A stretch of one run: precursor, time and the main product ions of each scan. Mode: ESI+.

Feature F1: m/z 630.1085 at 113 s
<MZ>253.986 263.993 306.003 318.004 340.024 348.049 361.992 364.008 394.055 438.045</MZ>
<RelativeIntensity>140 90 271 110 91 528 171 614 999 568</RelativeIntensity>

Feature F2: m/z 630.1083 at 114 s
<MZ>253.986 263.992 306.003 318.003 346.036 348.051 361.992 364.008 394.055 438.045</MZ>
<RelativeIntensity>145 102 183 118 100 438 213 633 999 460</RelativeIntensity>

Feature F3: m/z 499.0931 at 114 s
<MZ>261.046 267.039 279.057 307.033 325.044 337.062 387.058 405.070 423.081 441.090</MZ>
<RelativeIntensity>121 121 166 334 645 300 157 999 572 248</RelativeIntensity>

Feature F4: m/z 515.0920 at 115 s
<MZ>219.017 235.012 277.023 295.034 295.068 313.044 353.039 439.077 497.075 515.090</MZ>
<RelativeIntensity>70 53 193 999 61 290 657 243 149 258</RelativeIntensity>

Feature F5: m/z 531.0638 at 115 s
<MZ>67.000 113.151 194.151 234.990 292.995 293.031 311.005 407.041 455.051 479.228</MZ>
<RelativeIntensity>24 26 31 342 999 73 111 27 35 29</RelativeIntensity>

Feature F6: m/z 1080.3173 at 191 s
<MZ>163.039 337.092 355.102 499.123</MZ>
<RelativeIntensity>999 24 170 100</RelativeIntensity>

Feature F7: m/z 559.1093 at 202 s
<MZ>145.028 146.060 163.039 164.042 188.070 205.097 378.989 391.010 409.021 427.031</MZ>
<RelativeIntensity>26 52 998 39 999 657 81 24 277 25</RelativeIntensity>

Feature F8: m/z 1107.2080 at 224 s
<MZ>163.039 381.008 393.029 399.019 411.040 555.061 561.052 573.072 735.102 753.113</MZ>
<RelativeIntensity>859 879 369 999 308 262 280 603 237 334</RelativeIntensity>

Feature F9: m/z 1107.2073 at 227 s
<MZ>163.039 381.008 393.030 399.019 411.039 555.062 561.050 573.072 735.099 753.114</MZ>
<RelativeIntensity>746 870 343 999 321 255 225 586 218 244</RelativeIntensity>

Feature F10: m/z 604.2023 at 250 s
<MZ>98.097 158.117 302.160 303.049 604.202</MZ>
<RelativeIntensity>999 41 202 60 329</RelativeIntensity>

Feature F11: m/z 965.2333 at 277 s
<MZ>147.044 163.039 291.086 303.050 309.100</MZ>
<RelativeIntensity>476 322 57 999 41</RelativeIntensity>

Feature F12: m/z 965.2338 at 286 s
<MZ>129.055 139.039 147.044 157.050 163.039 175.060 273.060 281.080 303.049 531.112</MZ>
<RelativeIntensity>46 76 160 70 159 60 79 53 999 50</RelativeIntensity>

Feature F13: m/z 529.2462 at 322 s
<MZ>109.101 119.086 133.101 135.116 163.039 175.148 193.159 199.059 337.091 379.103</MZ>
<RelativeIntensity>29 36 48 39 999 261 70 42 251 30</RelativeIntensity>

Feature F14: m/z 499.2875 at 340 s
<MZ>163.039 319.081 319.224 499.288</MZ>
<RelativeIntensity>381 102 33 999</RelativeIntensity>

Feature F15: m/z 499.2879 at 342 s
<MZ>163.039 319.081 319.224 499.288</MZ>
<RelativeIntensity>826 210 29 999</RelativeIntensity>

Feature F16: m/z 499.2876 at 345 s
<MZ>115.087 163.039 203.053 319.081 319.225 499.290</MZ>
<RelativeIntensity>16 631 30 130 32 999</RelativeIntensity>

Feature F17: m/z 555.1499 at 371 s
<MZ>135.044 163.039 181.050 317.029 318.036 319.044 319.079 453.082 481.076 555.148</MZ>
<RelativeIntensity>202 185 131 174 776 999 102 124 267 714</RelativeIntensity>

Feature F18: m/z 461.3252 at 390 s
<MZ>57.034 59.905 60.028 95.086 205.123 237.113 316.970 461.330</MZ>
<RelativeIntensity>54 60 57 91 83 132 75 999</RelativeIntensity>

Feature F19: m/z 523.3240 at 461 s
<MZ>82.919 237.116 395.204 449.251 523.324</MZ>
<RelativeIntensity>10 11 115 176 999</RelativeIntensity>

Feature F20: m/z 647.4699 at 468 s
<MZ>177.088 193.120 207.099 223.130 253.141 265.177 295.188 325.199 341.230 413.286</MZ>
<RelativeIntensity>999 503 288 514 118 59 418 63 50 98</RelativeIntensity>

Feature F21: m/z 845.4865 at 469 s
<MZ>230.864 313.271 325.198 406.326 430.481 469.205 543.277 771.413 845.486</MZ>
<RelativeIntensity>11 10 47 10 11 48 210 106 999</RelativeIntensity>

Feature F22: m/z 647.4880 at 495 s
<MZ>223.131 335.184 335.221 391.250 407.278 518.394 519.369 559.397 629.480 647.480</MZ>
<RelativeIntensity>98 144 192 113 136 226 98 647 98 999</RelativeIntensity>

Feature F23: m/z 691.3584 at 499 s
<MZ>177.088 193.120 207.099 223.130 253.141 265.176 269.171 295.188 481.256 691.356</MZ>
<RelativeIntensity>999 690 281 882 446 52 206 165 126 672</RelativeIntensity>

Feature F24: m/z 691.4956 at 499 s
<MZ>59.050 177.088 193.120 207.099 223.130 253.141 265.178 269.172 295.188 341.229</MZ>
<RelativeIntensity>50 999 697 281 861 329 50 182 160 36</RelativeIntensity>

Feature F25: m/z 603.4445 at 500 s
<MZ>81.070 177.088 193.120 207.099 223.130 265.177 295.187 337.235 367.245 455.335</MZ>
<RelativeIntensity>45 999 335 200 227 48 257 129 77 59</RelativeIntensity>

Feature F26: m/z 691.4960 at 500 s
<MZ>131.107 177.088 193.120 207.099 223.130 239.161 253.140 269.172 295.188 481.256</MZ>
<RelativeIntensity>52 999 716 271 866 48 325 186 184 66</RelativeIntensity>

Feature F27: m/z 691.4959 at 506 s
<MZ>177.088 193.120 207.099 223.130 253.141 269.171 277.117 295.187 591.270 635.294</MZ>
<RelativeIntensity>976 744 298 999 234 68 367 280 69 117</RelativeIntensity>

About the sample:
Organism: Vaccinium angustifolium
Mass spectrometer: Orbitrap Fusion
Setting: botanical garden, adult live plants
Material: leaf
Data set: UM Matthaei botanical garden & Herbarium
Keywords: Plant peptides
